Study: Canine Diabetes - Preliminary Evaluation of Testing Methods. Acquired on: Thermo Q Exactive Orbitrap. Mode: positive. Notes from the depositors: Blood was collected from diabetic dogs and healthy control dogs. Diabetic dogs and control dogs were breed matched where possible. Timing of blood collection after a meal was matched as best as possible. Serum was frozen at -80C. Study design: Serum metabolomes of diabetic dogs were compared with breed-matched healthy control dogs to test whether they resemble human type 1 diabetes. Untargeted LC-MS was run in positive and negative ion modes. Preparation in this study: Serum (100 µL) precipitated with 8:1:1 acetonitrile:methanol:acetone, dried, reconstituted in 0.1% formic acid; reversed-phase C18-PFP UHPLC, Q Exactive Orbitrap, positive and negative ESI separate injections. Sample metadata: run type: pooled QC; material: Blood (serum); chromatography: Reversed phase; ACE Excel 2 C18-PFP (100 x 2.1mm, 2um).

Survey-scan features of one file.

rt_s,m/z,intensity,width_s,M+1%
608,73.5316,1.3e5,1,-
608,103.0313,4.7e5,175,-
608,82.5371,3.0e5,2,-
608,88.0756,2.9e5,3,-
608,123.0450,1.0e5,3,-
608,99.0138,1.9e5,3,-
609,162.0756,2.5e5,2,-
609,83.5168,2.1e5,4,-
609,82.5370,3.1e5,2,-
609,102.0081,2.2e5,1,-
609,79.0177,2.1e5,3,-
609,89.0080,1.4e5,12,-
610,73.5316,1.4e5,3,-
610,88.0756,2.6e5,2,-
610,191.1636,3.6e5,3,9
610,77.9985,1.3e5,41,-
610,213.1456,5.6e5,3,12
610,102.0607,3.1e5,13,-
611,82.0221,6.0e5,4,-
611,91.5044,1.9e5,5,-
611,82.5371,2.8e5,2,-
611,73.5316,1.5e5,2,-
611,95.0438,2.8e5,4,-
612,99.0137,2.1e5,4,-
612,82.0190,1.1e5,1,-
613,88.0756,2.8e5,3,-
613,73.5316,1.5e5,2,-
614,82.5371,2.9e5,1,-
614,83.5168,2.4e5,2,-
614,349.2573,1.8e5,2,29
614,82.0221,6.0e5,3,-
615,91.5044,2.2e5,6,-
615,123.0450,1.1e5,4,-
615,99.0138,1.9e5,10,-
615,89.0080,1.5e5,5,-
616,73.5316,1.6e5,2,-
616,82.0221,6.0e5,3,-
616,351.2008,1.2e5,2,-
616,79.0177,2.0e5,1,-
617,82.5370,3.1e5,5,-
617,79.0178,1.8e5,3,-
617,221.0912,1.2e5,2,-
618,90.5067,4.9e5,10,-
618,193.9731,1.9e5,139,-
619,83.5168,2.3e5,6,-
619,70.0124,7.1e5,16,-
619,88.0756,2.7e5,4,-
619,73.5316,1.7e5,3,-
619,91.5044,1.9e5,3,-
620,89.0080,1.5e5,3,-
620,102.0061,3.2e5,12,-
620,73.5316,1.5e5,2,-
620,90.5067,5.1e5,2,-
620,500.3781,2.2e5,5,29
621,227.1272,1.2e5,3,-
621,82.5371,3.1e5,8,-
621,89.0081,1.6e5,3,-
621,90.5067,5.5e5,3,-
621,82.0192,1.4e5,2,-
622,82.0221,6.1e5,4,-
622,83.5168,2.1e5,2,-
622,73.5316,1.6e5,2,-
623,387.2728,1.9e5,2,25
623,70.0124,6.9e5,19,-
623,74.0600,4.5e5,17,-
623,102.0609,3.2e5,8,-
623,427.2656,2.6e5,2,25
623,313.1976,2.2e5,4,-
623,291.2158,2.0e5,4,21
623,308.2421,1.4e5,4,-
624,208.0388,7.8e5,176,-
624,88.0756,2.9e5,6,-
624,83.5168,1.8e5,1,-
624,73.5316,1.4e5,3,-
626,102.0081,2.7e5,3,-
626,89.0081,1.7e5,5,-
626,217.1428,1.3e5,2,-
626,199.1322,1.3e5,2,-
627,102.5322,7.6e5,229,-
627,94.5456,2.6e5,141,-
627,79.0178,1.8e5,8,-
627,169.0749,1.3e5,2,-
627,74.0600,4.7e5,11,3
627,88.0756,2.9e5,3,-
628,102.1411,1.0e5,3,-
628,82.0221,5.5e5,3,-
628,83.5168,2.3e5,4,-
628,405.2834,6.2e5,2,29
628,242.6319,4.8e5,2,27
628,387.2727,2.4e5,2,32
628,222.1185,1.5e5,2,24
628,422.3102,1.6e5,2,23
628,99.0137,1.6e5,1,-
629,73.5316,1.7e5,1,-
630,155.1062,3.2e5,7,11
630,82.5371,2.7e5,6,-
630,73.5315,1.4e5,1,-
630,83.5168,2.1e5,5,-
630,167.5750,1.1e5,3,-
630,88.0756,2.8e5,21,-
631,102.0062,2.8e5,6,-
631,91.5044,2.3e5,10,-
631,90.5067,5.7e5,11,-
631,84.0637,3.6e5,33,10
632,102.0079,2.4e5,1,-
632,73.5316,1.5e5,5,-
632,91.5044,2.4e5,2,-
633,266.1718,5.3e5,2,14
633,226.1793,5.7e5,2,16
633,182.5985,1.4e5,2,-
633,79.0178,1.9e5,14,-
634,83.5168,2.0e5,2,-
635,82.0219,5.6e5,1,-
635,91.5044,2.3e5,3,-
635,102.0083,2.2e5,1,-
635,222.1187,1.7e5,2,29
635,387.2728,4.3e5,2,22
635,242.6320,4.1e5,2,33
635,405.2834,4.1e5,2,24
635,422.3100,2.1e5,2,25
636,89.0080,1.6e5,5,-
636,82.0221,5.3e5,2,-
637,91.5044,2.3e5,2,-
637,102.0069,2.7e5,4,-
637,209.1531,1.7e5,3,-
638,90.5067,6.0e5,4,-
638,82.0220,5.9e5,1,-
638,95.0438,2.9e5,16,-
638,83.5168,2.0e5,3,-
638,91.5044,2.8e5,2,-
639,155.1426,1.9e5,13,15
639,89.0081,1.7e5,3,-
639,601.1873,1.0e5,2,-
639,74.0600,4.4e5,3,-
639,90.5067,6.9e5,4,-
639,91.5044,2.6e5,1,-
639,82.0191,1.0e5,2,-
640,82.0221,5.5e5,2,-
640,99.0138,1.8e5,14,-
640,91.5044,2.7e5,1,-
641,237.0863,5.1e5,2,13
641,82.5371,3.0e5,9,-
641,95.0437,2.8e5,2,-
641,83.5168,2.2e5,4,-
641,214.1794,1.7e5,12,-
641,91.5044,2.5e5,2,-
641,73.5316,1.4e5,7,-
641,70.0124,6.6e5,5,-
641,104.5318,1.7e5,142,-
642,74.0600,4.6e5,4,-
642,82.0221,5.7e5,4,-
642,210.1846,4.3e5,2,12
642,73.5316,1.6e5,1,-
643,124.5434,3.0e5,150,-
643,102.0608,3.1e5,18,-
643,89.0080,1.9e5,4,-
643,82.5370,2.2e5,1,-
643,558.4198,2.5e5,4,29
643,236.1615,2.2e5,11,-
644,91.5044,2.8e5,2,-
644,82.0220,5.3e5,1,-
644,83.5168,2.0e5,2,-
645,89.0080,1.9e5,3,-
645,91.5044,2.6e5,2,-
645,73.5316,1.5e5,3,-
646,83.5168,2.1e5,2,-
647,82.0220,5.5e5,2,-
647,83.5168,2.1e5,1,-
648,102.0062,3.1e5,15,-
648,102.0640,1.1e5,1,-
649,83.5168,2.3e5,1,-
649,88.0756,2.7e5,3,-
649,79.0177,1.8e5,6,-
649,82.5371,2.8e5,12,-
650,70.0124,6.1e5,13,-
650,95.0438,3.2e5,14,-
650,90.5067,7.5e5,9,-
650,82.0221,5.7e5,4,-
652,83.5167,1.9e5,1,-
652,427.2654,1.7e5,2,21
652,90.5067,7.1e5,2,-
652,102.0638,1.2e5,2,-
652,147.5694,7.5e5,2,-
652,169.5642,4.8e5,3,-
652,106.0410,3.0e5,3,-
652,155.0535,2.8e5,2,-
652,317.1485,2.5e5,2,26
652,127.5709,1.3e5,2,-
653,296.0909,4.4e5,2,17
653,255.0643,3.8e5,2,-
653,134.5404,3.2e5,3,-
653,171.5882,1.8e5,2,-
653,357.1319,1.5e5,3,-
653,149.0509,1.3e5,3,-
653,128.5510,1.2e5,3,-
653,131.0834,1.1e5,2,-
653,154.5553,1.1e5,1,-
653,86.0963,9.0e5,2,7
653,276.1173,5.2e5,2,12
653,352.1533,4.8e5,3,17
653,127.0563,4.8e5,3,-
653,501.2472,1.8e5,2,-
653,370.1261,1.7e5,2,22
653,271.6401,1.7e5,2,35
653,261.0862,1.4e5,2,-
653,542.2734,1.2e5,2,-
653,84.0575,1.1e5,4,-
653,507.2643,5.0e5,2,30
653,157.5545,4.0e5,2,14
653,243.6089,3.6e5,2,26
653,311.1264,3.5e5,3,14
653,136.0615,3.5e5,2,-
653,193.5830,3.0e5,2,15
653,98.0963,1.6e5,3,-
653,202.2158,1.5e5,2,-
653,368.1254,1.4e5,2,-
653,156.0538,1.4e5,3,-
653,529.2456,1.2e5,1,-
653,115.0463,1.9e5,2,-
653,139.0792,1.9e5,2,-
653,74.0600,5.0e5,20,-
654,467.0940,2.5e5,2,26
654,89.0080,2.1e5,1,-
654,73.5316,1.5e5,3,-
655,88.0756,3.0e5,79,-
655,89.0080,1.9e5,2,-
655,261.1089,3.7e5,3,16
655,83.5168,1.9e5,3,-
655,90.5067,7.7e5,3,-
656,83.5167,1.8e5,1,-
656,103.5316,1.1e5,10,-
656,82.0220,5.4e5,2,-
657,235.1133,2.0e5,2,-
657,79.0177,1.8e5,16,-
657,99.0138,1.6e5,7,-
657,348.2733,2.2e5,2,21
657,139.1115,1.7e5,5,-
657,213.5998,1.4e5,2,-
657,205.6137,9.1e5,2,22
657,90.5067,8.3e5,2,-
657,313.2363,6.6e5,2,19
657,73.5316,1.6e5,3,-
657,163.1112,1.3e5,2,-
657,234.1129,1.2e5,2,-
657,83.5168,1.8e5,2,-
658,366.2841,1.8e5,4,-
658,387.2727,1.4e5,4,-
658,82.0221,5.2e5,2,-
658,99.0138,1.6e5,13,-
659,73.5316,1.4e5,2,-
659,91.5044,3.5e5,15,-
659,102.0607,2.9e5,38,-
659,371.2393,1.3e5,4,-
660,95.0438,3.1e5,9,-
661,90.5067,8.6e5,2,-
661,102.0060,3.2e5,3,-
661,83.5168,2.2e5,5,-
661,82.0221,6.2e5,3,-
661,73.5316,1.3e5,1,-
662,70.0124,6.4e5,3,-
662,163.0749,1.1e5,3,-
662,261.1090,7.1e5,3,17
662,239.1270,2.0e5,3,-
663,90.5067,9.1e5,2,-
663,70.0124,5.9e5,2,-
663,73.5316,1.4e5,1,-
663,163.0387,2.3e5,2,-
663,405.2835,6.6e5,4,-
664,195.0647,1.4e5,3,-
664,89.0081,2.0e5,2,-
664,222.1189,3.4e5,4,-
664,213.5999,2.1e5,2,25
664,284.9603,1.9e5,2,-
664,327.1404,1.6e5,3,-
664,236.1108,1.0e5,2,-
664,192.1378,6.4e5,3,12
664,295.2259,6.1e5,2,24
664,74.0600,5.2e5,5,-
664,348.2734,4.2e5,2,17
664,185.1164,2.2e5,4,-
664,235.1133,2.0e5,2,34
664,286.9571,1.8e5,2,-
665,387.2728,1.5e5,4,-
665,83.5167,1.8e5,1,-
665,177.1634,1.4e5,2,-
665,428.2691,3.3e5,4,-
665,195.1738,3.0e5,3,15
665,89.0080,2.1e5,2,-
665,221.1319,1.1e5,2,-
665,91.0274,8.0e5,34,-
665,406.2871,1.7e5,4,17
666,616.4619,2.1e5,5,-
667,70.0124,6.0e5,8,-
667,82.0221,5.0e5,1,-
667,82.5371,2.7e5,5,-
667,89.0081,2.4e5,2,-
667,83.5168,2.0e5,4,-
668,163.1113,3.6e5,3,15
668,82.0221,5.3e5,3,-
668,82.5371,2.6e5,8,-
668,253.0812,2.1e5,2,-
668,73.5316,1.4e5,1,-
669,74.0600,5.1e5,4,-
669,91.5044,4.2e5,14,-
669,89.0080,2.6e5,2,-
670,181.0402,4.2e5,3,-
670,92.5223,2.7e5,3,-
670,223.0629,1.4e5,3,-
670,157.1220,3.0e5,8,11
670,89.0080,2.2e5,2,-
671,178.0341,3.1e5,2,-
671,149.5206,3.1e5,2,-
671,312.1405,1.3e5,2,-
671,73.5315,1.6e5,1,-
672,82.0220,5.5e5,3,-
672,99.0138,1.5e5,2,-
672,95.0438,2.8e5,9,-
672,92.5223,2.8e5,9,-
672,73.5316,1.4e5,2,-
673,183.1375,1.5e5,6,-
673,74.0600,4.7e5,1,-
674,82.0221,5.3e5,5,-
674,70.0124,5.9e5,4,-
674,83.5168,2.2e5,1,-
674,89.0080,2.4e5,4,-
675,89.0080,2.4e5,1,-
675,83.5168,1.9e5,1,-
675,73.5316,1.7e5,2,-
675,197.1530,2.1e5,3,-
676,82.5370,2.4e5,3,-
676,215.1635,4.5e5,3,12
676,168.0854,1.7e5,3,28
677,83.5167,1.9e5,2,-
677,70.0124,5.8e5,3,-
678,178.0341,3.0e5,3,-
678,149.5206,2.4e5,2,-
678,268.1874,4.9e5,15,-
678,79.0177,1.8e5,12,-
678,89.0080,2.6e5,3,-
679,99.0137,1.6e5,10,-
679,113.5181,1.2e5,25,-
679,174.6011,5.0e5,14,20
679,211.1686,2.5e5,18,-
679,193.1583,1.8e5,11,-
679,83.5168,1.8e5,2,-
679,230.2013,1.3e5,12,-
679,252.1832,1.1e5,15,-
680,95.0438,3.0e5,8,-
680,82.5370,2.2e5,1,-
680,73.5316,1.4e5,3,-
680,89.0080,2.5e5,1,-
680,82.5370,2.6e5,4,-
681,70.0124,5.4e5,3,-
681,266.1508,1.9e5,16,25
681,70.0124,5.8e5,3,-
682,92.5223,2.6e5,6,-
682,225.1953,2.6e5,2,13
682,91.5044,5.1e5,9,-
682,89.0081,3.1e5,3,-
682,73.5316,1.4e5,3,-
683,331.2470,2.5e5,3,22
683,193.9731,1.7e5,33,-
683,82.0191,1.1e5,3,-
683,163.0930,1.8e5,3,16
683,133.0327,1.2e5,21,-
684,102.0067,2.9e5,8,-
684,133.5297,1.8e5,21,-
684,131.5522,1.6e5,18,-
684,73.5315,1.3e5,1,-
684,82.0221,5.3e5,4,-
684,89.0080,3.0e5,1,-
684,165.1130,1.3e5,65,-
684,181.1220,1.2e5,5,-
684,91.0084,1.1e5,12,-
684,99.0137,1.5e5,4,-
685,83.5168,2.2e5,6,-
685,376.2008,2.8e5,3,-
685,73.5316,1.4e5,2,-
685,70.0124,5.6e5,9,-
685,91.5044,5.1e5,2,-
685,89.0081,2.6e5,5,-
686,273.2526,3.2e5,1,-
686,353.2294,1.1e5,1,-
686,79.0177,1.7e5,7,-
686,191.0531,1.1e5,3,-
687,111.5406,8.9e5,5,-
687,301.0742,4.6e5,2,23
687,389.1011,2.5e5,4,29
687,172.5196,1.5e5,3,-
687,163.5538,4.7e5,3,-
687,151.5441,4.0e5,3,20
687,131.0679,3.4e5,3,-
687,261.1586,2.6e5,2,-
687,154.5386,2.5e5,3,15
687,190.0765,2.5e5,2,-
687,84.0574,2.2e5,2,-
687,74.0234,1.7e5,1,-
687,173.5200,1.6e5,3,-
687,144.0199,1.6e5,2,-
687,193.5491,1.5e5,3,-
